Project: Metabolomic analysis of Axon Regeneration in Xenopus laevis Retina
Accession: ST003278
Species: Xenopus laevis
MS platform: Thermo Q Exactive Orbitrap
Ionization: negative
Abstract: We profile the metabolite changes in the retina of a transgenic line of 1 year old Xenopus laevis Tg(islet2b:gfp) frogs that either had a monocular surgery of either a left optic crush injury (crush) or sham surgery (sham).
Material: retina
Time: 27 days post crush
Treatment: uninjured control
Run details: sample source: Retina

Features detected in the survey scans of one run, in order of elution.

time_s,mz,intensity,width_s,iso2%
556,105.0181,1.4e4,5,-
556,82.9706,8.6e3,4,-
556,218.0931,4.3e3,5,-
557,180.9723,2.1e4,4,-
557,190.9278,1.9e4,4,-
557,132.8668,1.6e4,4,-
557,208.0642,1.5e4,13,-
557,128.9584,5.6e3,4,-
557,226.9657,5.6e3,12,-
557,210.0613,4.3e3,17,-
557,235.0835,4.1e3,12,-
557,146.9376,3.7e3,13,-
557,148.9488,3.4e3,21,-
557,248.8870,2.8e3,18,-
557,159.9785,2.2e3,18,-
560,105.0181,2.4e4,4,-
560,170.8700,1.8e4,15,-
560,132.8668,1.5e4,6,-
560,248.9604,1.4e4,12,-
560,119.0338,1.1e4,10,-
560,172.8671,1.1e4,9,-
560,134.8638,9.4e3,5,-
560,166.8323,5.2e3,15,-
560,189.9309,4.4e3,10,-
560,161.8416,4.2e3,20,-
560,184.8858,3.6e3,14,-
560,92.9268,3.5e3,7,-
560,421.2269,3.5e3,9,-
560,262.9762,3.3e3,9,-
560,93.0067,3.1e3,10,-
560,194.9882,2.9e3,21,-
560,330.9638,2.8e3,22,-
560,242.9434,2.5e3,12,-
560,182.8960,2.4e3,13,-
562,102.9556,1.2e4,7,-
562,82.9706,1.0e4,5,-
562,170.9435,6.1e3,15,-
562,172.9934,6.0e3,7,-
562,82.9528,4.8e3,9,-
562,104.9527,4.8e3,7,-
562,113.9878,3.3e3,14,-
562,196.9464,2.5e3,21,-
563,180.9723,2.9e4,7,-
563,158.9777,1.7e4,12,-
563,174.9554,6.2e3,12,-
563,208.9342,3.9e3,9,-
563,173.0906,3.6e3,13,-
564,164.8353,5.4e4,8,-
564,158.8458,1.1e4,7,-
564,180.8989,8.7e3,6,-
564,127.0002,8.2e3,13,-
564,128.9585,7.5e3,7,-
564,272.9318,2.5e3,12,-
569,172.0872,3.3e4,8,-
569,80.9736,2.3e4,6,-
569,105.0181,1.9e4,8,-
569,248.9604,1.3e4,4,-
569,127.0002,6.1e3,4,-
573,164.8353,3.6e4,4,-
573,180.9724,3.0e4,4,-
573,190.9278,1.7e4,4,-
573,132.8668,1.5e4,4,-
573,134.8638,9.5e3,9,-
573,316.9480,6.2e3,4,-
573,136.8621,4.3e3,7,-
573,170.8324,2.6e3,7,-
578,160.8412,4.8e4,4,-
578,158.9776,1.0e4,4,-
578,248.9604,9.2e3,4,-
578,82.9706,7.2e3,4,-
578,127.0002,4.5e3,4,-
578,82.9528,2.5e3,6,-
582,164.8353,5.4e4,5,-
582,170.8701,2.1e4,6,-
582,190.9278,2.0e4,8,-
582,158.9777,1.7e4,4,-
582,134.8638,1.3e4,5,-
582,174.9553,1.1e4,5,-
582,158.8458,1.1e4,37,-
582,170.9434,7.8e3,5,-
582,127.0002,7.7e3,4,-
582,208.9342,7.1e3,15,-
582,128.9585,6.5e3,5,-
582,210.0613,5.4e3,5,-
582,102.9556,4.8e3,4,-
582,129.9747,3.6e3,10,-
586,80.9736,5.3e4,3,-
586,172.0872,3.3e4,4,-
586,208.0642,1.6e4,4,-
586,248.9604,1.5e4,4,-
586,92.0057,1.3e4,4,-
586,119.0338,1.3e4,3,-
586,158.9776,1.3e4,4,-
586,127.0002,1.0e4,3,-
586,174.9553,8.5e3,4,-
586,128.9585,8.3e3,4,-
586,316.9479,6.7e3,4,-
586,170.9434,5.2e3,4,-
586,218.0931,4.9e3,4,-
586,384.9356,2.8e3,6,-
586,264.9346,2.6e3,9,-
592,80.9735,3.1e4,5,-
592,105.0181,2.8e4,4,-
592,180.9723,2.5e4,4,-
592,170.8700,1.8e4,9,-
592,132.8667,1.6e4,5,-
592,204.9436,9.9e3,8,-
592,189.9309,5.2e3,14,-
592,113.9878,3.7e3,15,-
592,262.9762,3.1e3,15,-
592,172.9405,2.6e3,22,-
593,158.9902,2.9e3,15,-
594,180.8990,9.0e3,13,-
594,134.8637,6.0e3,4,-
594,92.9268,3.8e3,13,-
594,94.9893,3.3e3,7,-
594,140.9850,3.2e3,7,-
594,84.9499,2.7e3,9,-
594,137.0081,2.6e3,9,-
595,80.9736,4.9e4,4,-
595,172.0872,3.9e4,6,-
595,164.8353,3.8e4,15,-
595,180.9724,2.8e4,3,-
595,190.9278,2.2e4,16,-
595,158.9777,1.7e4,7,-
595,82.9706,1.6e4,9,-
595,208.0642,1.5e4,6,-
595,248.9604,1.3e4,7,-
595,102.9556,1.2e4,5,-
595,119.0338,9.9e3,7,-
595,127.0002,9.2e3,6,-
595,128.9585,6.3e3,14,-
595,170.9435,5.1e3,14,-
595,210.0613,4.9e3,6,-
595,218.0931,4.3e3,12,-
595,421.2269,3.7e3,19,-
595,238.9315,3.4e3,12,-
595,194.9881,3.4e3,8,-
595,196.9464,2.9e3,21,-
595,107.9927,2.4e3,8,-
596,132.8668,1.7e4,5,-
596,172.8671,1.1e4,14,-
596,172.9934,5.0e3,14,-
596,148.9488,2.8e3,22,-
596,130.9562,2.7e3,26,-
601,105.0181,3.5e4,4,-
601,80.9736,3.4e4,4,-
601,172.0873,2.4e4,3,-
601,180.9724,2.2e4,3,-
601,102.9556,1.3e4,3,-
601,134.8642,1.0e4,10,-
601,248.9605,9.2e3,4,-
601,127.0002,7.4e3,4,-
601,104.9527,4.4e3,7,-
601,140.9851,3.8e3,19,-
601,235.0835,3.1e3,4,-
602,105.9592,2.7e3,25,-
605,161.8416,2.3e3,22,-
606,134.8638,7.5e3,5,-
606,160.8428,4.9e3,9,-
606,208.9341,4.4e3,6,-
606,126.8799,3.3e3,10,-
606,146.9377,3.0e3,8,-
608,80.9735,2.7e4,4,-
608,82.9706,9.2e3,6,-
608,158.9777,7.9e3,9,-
608,188.9711,6.5e3,7,-
608,128.9585,5.6e3,12,-
609,119.0339,1.1e4,5,-
609,242.9434,6.1e3,13,-
609,218.0931,3.4e3,9,-
612,80.9736,5.3e4,3,-
612,105.0181,4.5e4,4,-
612,82.9706,2.2e4,5,-
612,102.9556,1.6e4,6,-
612,92.0058,1.4e4,9,-
612,82.9528,7.6e3,7,-
612,107.9927,3.5e3,7,-
612,96.9589,3.0e3,5,-
612,170.8325,2.7e3,28,-
612,158.9902,2.4e3,3,-
612,137.0081,2.4e3,8,-
613,174.9554,2.3e4,4,-
613,180.9724,2.1e4,3,-
613,190.9279,1.5e4,7,-
613,132.8668,1.2e4,4,-
613,316.9480,4.8e3,5,-
613,421.2269,3.7e3,9,-
613,256.9593,2.8e3,13,-
619,174.9553,3.3e4,3,-
619,172.0872,2.8e4,5,-
619,180.9723,1.7e4,3,-
619,188.9711,1.1e4,3,-
619,248.9604,8.9e3,3,-
619,158.9776,7.4e3,3,-
619,242.9434,6.8e3,3,-
619,119.0338,6.0e3,4,-
619,164.9265,5.5e3,5,-
619,128.9585,4.6e3,5,-
619,316.9480,4.2e3,5,-
619,102.9556,3.9e3,4,-
620,164.8353,2.3e4,3,-
620,190.9278,1.5e4,3,-
620,208.0642,1.1e4,4,-
620,172.8671,7.8e3,5,-
620,127.0002,7.0e3,5,-
620,134.8637,6.7e3,5,-
620,208.9342,4.1e3,21,-
620,421.2269,3.1e3,6,-
620,235.0835,2.5e3,6,-
627,92.0058,1.0e4,6,-
627,82.9528,4.7e3,8,-
627,218.0932,3.8e3,13,-
627,104.9526,3.0e3,12,-
629,119.0338,1.0e4,7,-
629,204.9436,1.0e4,13,-
629,194.9882,3.4e3,7,-
629,93.0066,3.1e3,13,-
629,129.9747,2.6e3,15,-
634,174.9554,4.8e4,4,-
634,164.8353,3.0e4,7,-
634,180.9723,2.5e4,4,-
634,190.9278,2.1e4,6,-
634,105.0181,2.1e4,4,-
634,188.9711,2.1e4,4,-
634,132.8668,1.7e4,4,-
634,208.0642,1.4e4,4,-
634,127.0002,1.2e4,5,-
634,248.9605,1.2e4,4,-
634,242.9434,1.0e4,4,-
634,134.8639,1.0e4,4,-
634,128.9585,7.3e3,6,-
634,164.9265,7.0e3,5,-
634,158.9777,6.8e3,5,-
634,102.9556,6.7e3,7,-
634,316.9479,4.9e3,7,-
634,256.9593,4.5e3,10,-
634,189.9309,4.4e3,13,-
634,262.9762,4.2e3,6,-
634,421.2269,4.2e3,8,-
634,235.0835,3.8e3,9,-
642,162.8382,4.2e4,9,-
642,80.9736,3.7e4,7,-
642,174.9553,3.3e4,5,-
642,119.0338,1.4e4,4,-
642,82.9706,1.4e4,7,-
642,92.0058,1.2e4,5,-
642,188.9711,1.1e4,7,-
642,248.9604,1.0e4,4,-
642,127.0002,7.9e3,4,-
642,242.9434,6.2e3,7,-
642,134.8639,6.0e3,5,-
642,164.9264,5.0e3,7,-
642,128.9584,4.8e3,5,-
642,262.9762,2.8e3,8,-
642,94.9893,2.8e3,9,-
662,248.9605,6.2e3,4,-
662,316.9481,2.2e3,9,-
667,174.9554,2.8e4,10,-
667,172.0873,2.7e4,6,-
667,208.0643,2.2e4,4,-
667,119.0339,1.9e4,6,-
667,127.0002,9.8e3,6,-
667,242.9435,7.0e3,6,-
667,128.9585,4.6e3,10,-
667,194.9881,4.2e3,5,-
681,172.0873,4.6e4,4,-
681,174.9554,3.8e4,6,-
681,208.0643,2.7e4,4,-
681,132.8668,2.6e4,4,-
681,119.0339,1.7e4,4,-
681,127.0002,1.6e4,4,-
681,210.0613,8.9e3,6,-
681,105.9592,7.2e3,4,-
681,248.9605,6.7e3,4,-
681,128.9585,6.7e3,6,-
681,235.0835,5.6e3,7,-
681,105.0177,4.6e3,5,-
681,194.9881,3.5e3,9,-
690,91.0024,4.8e4,4,-
690,105.0181,5.1e3,4,-
695,80.9736,3.1e4,4,-
695,82.9528,2.1e4,4,-
695,82.9706,1.1e4,4,-
695,92.0058,7.2e3,4,-
695,94.9893,3.7e3,4,-
696,208.9342,1.5e4,7,-
696,174.9553,7.9e3,4,-
696,104.9527,3.8e3,9,-
696,316.9480,2.8e3,8,-
698,132.8668,5.0e4,4,-
698,134.8639,3.0e4,3,-
698,190.9279,3.0e4,5,-
698,170.8701,2.5e4,4,-
698,134.8650,2.0e4,4,-
698,180.9724,2.0e4,6,-
698,161.8415,1.9e4,5,-
698,204.9437,1.8e4,5,-
698,127.0002,1.5e4,4,-
698,172.8671,1.5e4,4,-
698,136.8621,1.4e4,5,-
698,180.8990,1.4e4,4,-
698,163.8386,1.3e4,4,-
698,188.9712,1.3e4,4,-
698,184.8859,1.2e4,7,-
698,187.8604,1.0e4,4,-
698,119.0339,1.0e4,6,-
698,248.9605,9.8e3,5,-
698,159.8443,9.2e3,5,-
698,128.9585,9.1e3,7,-
698,173.0906,8.7e3,4,-
698,189.8574,6.9e3,6,-
698,258.9160,6.2e3,7,-
698,210.9312,6.2e3,8,-
698,170.8325,6.1e3,7,-
698,170.9435,6.1e3,5,-
698,189.9310,6.0e3,7,-
698,194.9147,5.9e3,7,-
698,242.9434,5.7e3,6,-
698,194.9881,4.7e3,5,-
698,136.8609,4.5e3,9,-
698,421.2270,4.0e3,3,-
698,256.9592,3.9e3,7,-
698,168.8354,3.7e3,7,-
698,209.0677,3.7e3,6,-
698,158.9777,3.3e3,7,-
698,169.8732,3.2e3,7,-
698,238.9315,3.2e3,5,-
698,130.9563,3.0e3,7,-
698,172.8295,2.9e3,4,-
698,155.8733,2.9e3,7,-
698,119.9459,2.4e3,5,-
698,179.9021,2.4e3,6,-
703,82.9528,2.2e4,6,-
703,84.9499,7.0e3,6,-
705,195.8103,2.6e4,4,-
706,82.9528,5.6e4,5,-
706,204.9436,1.4e4,10,-
706,119.0338,1.3e4,5,-
706,180.8989,9.6e3,5,-
706,188.9712,8.1e3,9,-
706,184.8859,6.6e3,12,-
706,258.9160,5.1e3,6,-
707,158.8458,2.1e4,3,-
707,257.8192,2.1e4,5,-
707,128.9585,9.0e3,8,-
707,170.9434,4.2e3,5,-
707,194.9881,3.9e3,17,-
707,210.9312,3.4e3,5,-
708,134.8639,4.4e4,4,-
708,187.8604,4.0e4,4,-
708,189.8574,3.0e4,4,-
708,134.8650,2.5e4,5,-
708,166.8324,2.5e4,4,-
708,255.8221,2.0e4,5,-
708,201.8015,1.9e4,4,-
708,136.8621,1.7e4,5,-
708,180.9724,1.6e4,5,-
708,127.0002,1.2e4,5,-
708,174.9554,1.1e4,9,-
708,193.8150,8.9e3,4,-
708,208.9342,8.2e3,4,-
708,248.9605,8.1e3,6,-
708,259.8163,7.3e3,5,-
708,155.8732,6.2e3,4,-
708,136.8609,5.8e3,4,-
708,159.8443,5.3e3,5,-
708,162.8346,4.9e3,12,-
708,129.9747,4.1e3,4,-
708,316.9480,4.0e3,8,-
708,140.9118,3.9e3,10,-
708,105.9592,3.7e3,6,-
708,119.9458,3.5e3,5,-
708,238.9315,3.4e3,6,-
708,196.8108,2.9e3,4,-
712,84.9499,3.3e4,7,-
712,92.0058,2.4e4,4,-
712,92.9268,7.8e3,10,-
712,91.0021,6.9e3,6,-
712,107.9927,5.5e3,5,-
715,167.9309,3.1e3,6,-
716,84.9499,3.4e4,4,-
716,92.0058,2.3e4,4,-
716,190.9279,2.3e4,4,-
716,170.8701,1.8e4,6,-
716,204.9437,1.8e4,4,-
716,172.8672,1.3e4,4,-
716,94.9893,1.1e4,16,-
716,128.9585,9.7e3,4,-
716,93.0067,9.0e3,4,-
716,218.9594,6.2e3,9,-
716,186.8830,5.0e3,16,-
716,182.8961,4.3e3,6,-
716,96.9864,4.2e3,15,-
716,94.9238,4.0e3,12,-
716,113.9878,3.5e3,10,-
719,187.8604,5.2e4,4,-
719,218.0932,3.8e4,4,-
719,134.8650,3.5e4,4,-
719,80.9736,3.5e4,4,-
